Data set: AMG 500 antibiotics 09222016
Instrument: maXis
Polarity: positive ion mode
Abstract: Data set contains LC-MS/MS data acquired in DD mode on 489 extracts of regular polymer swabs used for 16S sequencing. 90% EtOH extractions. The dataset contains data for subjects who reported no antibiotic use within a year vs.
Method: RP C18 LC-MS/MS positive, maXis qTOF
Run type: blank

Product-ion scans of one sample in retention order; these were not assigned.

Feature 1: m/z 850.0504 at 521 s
intense, above 30% of base peak: 808.0004 | moderate, 10-30%: 809.0074; 245.9384; 675.9858 | faint, below 10%: 850.0513; 243.9399; 655.9763; 236.9572; 299.9256; 175.9864; 266.9276

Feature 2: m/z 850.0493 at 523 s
intense, above 30% of base peak: 808.0026 | moderate, 10-30%: 809.0044; 675.9785; 850.0449 | faint, below 10%: 246.9196; 245.9371; 563.9702

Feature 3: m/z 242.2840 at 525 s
intense, above 30% of base peak: 242.2862 | moderate, 10-30%: 83.0932; 143.0863 | faint, below 10%: 163.1115; 111.1106

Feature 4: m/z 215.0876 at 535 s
intense, above 30% of base peak: 215.0894 | moderate, 10-30%: 197.1617 | faint, below 10%: 161.1325

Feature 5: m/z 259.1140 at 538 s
intense, above 30% of base peak: 259.1128 | moderate, 10-30%: 79.0521; 218.1573; 175.1398 | faint, below 10%: 147.0618; 175.0423

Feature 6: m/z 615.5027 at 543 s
intense, above 30% of base peak: 105.0004; 615.5073; 123.0109; 345.2108 | moderate, 10-30%: 429.3077; 85.1010; 83.0860; 99.1155; 97.1010; 169.1943; 291.1935 | faint, below 10%: 81.0720; 125.1304; 113.1329; 77.0076; 123.1195; 106.0029; 167.1785; 375.2935; 125.0073; 107.0852; 189.1621; 376.3020; 107.0173; 347.2093

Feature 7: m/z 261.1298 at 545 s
intense, above 30% of base peak: 261.1315 | moderate, 10-30%: 218.1017; 246.9046

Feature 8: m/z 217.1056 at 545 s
intense, above 30% of base peak: 217.1034 | moderate, 10-30%: 171.0951; 144.9818 | faint, below 10%: 198.1447

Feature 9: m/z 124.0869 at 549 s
intense, above 30% of base peak: 124.0876 | faint, below 10%: 112.0401

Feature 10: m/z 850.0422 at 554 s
intense, above 30% of base peak: 808.0007 | moderate, 10-30%: 809.0032; 850.0448; 675.9814 | faint, below 10%: 563.9519; 655.9583; 245.9404; 87.0443; 175.9878; 451.9469; 334.2102; 676.9952; 133.0978; 297.9314; 809.1498; 185.9481; 747.5686; 237.9724; 611.2444; 207.9226; 248.9271

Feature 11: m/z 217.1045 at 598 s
intense, above 30% of base peak: 217.1055 | moderate, 10-30%: 215.1241; 215.0883

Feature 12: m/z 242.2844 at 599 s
intense, above 30% of base peak: 242.2837 | moderate, 10-30%: 242.2394
